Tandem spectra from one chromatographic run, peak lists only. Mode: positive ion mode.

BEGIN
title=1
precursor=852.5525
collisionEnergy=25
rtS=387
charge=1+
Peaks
184.0730 = 100%
86.0968 = 5%
852.5518 = 3%
124.9998 = 2%
END

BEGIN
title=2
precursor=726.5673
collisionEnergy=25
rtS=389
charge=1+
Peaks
184.0729 = 100%
102.1278 = 23%
337.2730 = 8%
301.2413 = 5%
86.0965 = 5%
667.4125 = 4%
543.4264 = 3%
301.2074 = 3%
341.3023 = 3%
119.0842 = 3%
309.2191 = 2%
END

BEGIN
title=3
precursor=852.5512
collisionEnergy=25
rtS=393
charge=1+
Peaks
184.0729 = 100%
86.0968 = 5%
124.9997 = 2%
END

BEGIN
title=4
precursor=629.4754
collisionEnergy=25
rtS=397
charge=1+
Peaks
319.2245 = 100%
291.1915 = 99%
611.4380 = 91%
293.2097 = 89%
447.3111 = 85%
573.2765 = 63%
375.2486 = 61%
373.1988 = 61%
95.0862 = 59%
149.0578 = 57%
110.9420 = 55%
133.0860 = 53%
562.9781 = 47%
81.0702 = 43%
275.1989 = 42%
406.1635 = 42%
END

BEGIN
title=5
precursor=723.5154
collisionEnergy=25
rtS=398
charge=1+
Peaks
723.5190 = 100%
385.2339 = 34%
419.2219 = 17%
102.1280 = 8%
441.2621 = 6%
293.1265 = 3%
431.3425 = 3%
339.2886 = 3%
376.1666 = 3%
377.1750 = 2%
385.2916 = 1%
103.1313 = 1%
183.0909 = 1%
301.2106 = 1%
180.8875 = 1%
301.2443 = 1%
265.7791 = 1%
END

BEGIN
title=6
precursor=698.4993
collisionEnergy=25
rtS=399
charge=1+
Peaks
119.0854 = 100%
653.4401 = 6%
129.0544 = 4%
385.2933 = 4%
135.0801 = 3%
91.0545 = 3%
111.0442 = 2%
698.5008 = 2%
END

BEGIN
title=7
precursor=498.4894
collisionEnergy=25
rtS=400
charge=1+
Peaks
498.4884 = 100%
242.2472 = 20%
283.2622 = 17%
256.2624 = 14%
184.0732 = 14%
104.1072 = 11%
269.2462 = 9%
185.0765 = 6%
186.0775 = 4%
105.1106 = 4%
480.3369 = 3%
437.2048 = 2%
126.0217 = 2%
260.2601 = 2%
301.2309 = 2%
106.1124 = 1%
313.2685 = 1%
110.9519 = 1%
168.0646 = 1%
85.0155 = 1%
END

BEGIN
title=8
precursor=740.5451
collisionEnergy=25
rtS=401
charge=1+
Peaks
88.1124 = 100%
119.0855 = 3%
END

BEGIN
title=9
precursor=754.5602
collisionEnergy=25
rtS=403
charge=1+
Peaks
102.1279 = 100%
119.0856 = 3%
END

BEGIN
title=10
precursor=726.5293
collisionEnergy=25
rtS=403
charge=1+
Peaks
119.0855 = 100%
184.0728 = 26%
301.2394 = 6%
653.4406 = 6%
129.0547 = 5%
385.2933 = 4%
135.0796 = 4%
197.2409 = 3%
337.2748 = 3%
578.8935 = 3%
102.1277 = 2%
END

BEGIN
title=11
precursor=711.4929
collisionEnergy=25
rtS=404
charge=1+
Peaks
184.0733 = 100%
711.4839 = 38%
301.2345 = 27%
119.0849 = 17%
296.3292 = 12%
88.1123 = 11%
237.0239 = 10%
END

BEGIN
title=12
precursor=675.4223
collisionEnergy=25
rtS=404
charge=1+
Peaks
675.4189 = 100%
75.0446 = 3%
168.8468 = 1%
337.2327 = 1%
75.0500 = 1%
168.8656 = 1%
301.2258 = 1%
END

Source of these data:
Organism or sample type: Mus musculus
MS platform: Thermo Q Exactive Plus Orbitrap
Genotype: wild type
Treatment: 24 h fasting, no NAC
Material: liver
Method: positive mode, reversed phase C18
Dataset: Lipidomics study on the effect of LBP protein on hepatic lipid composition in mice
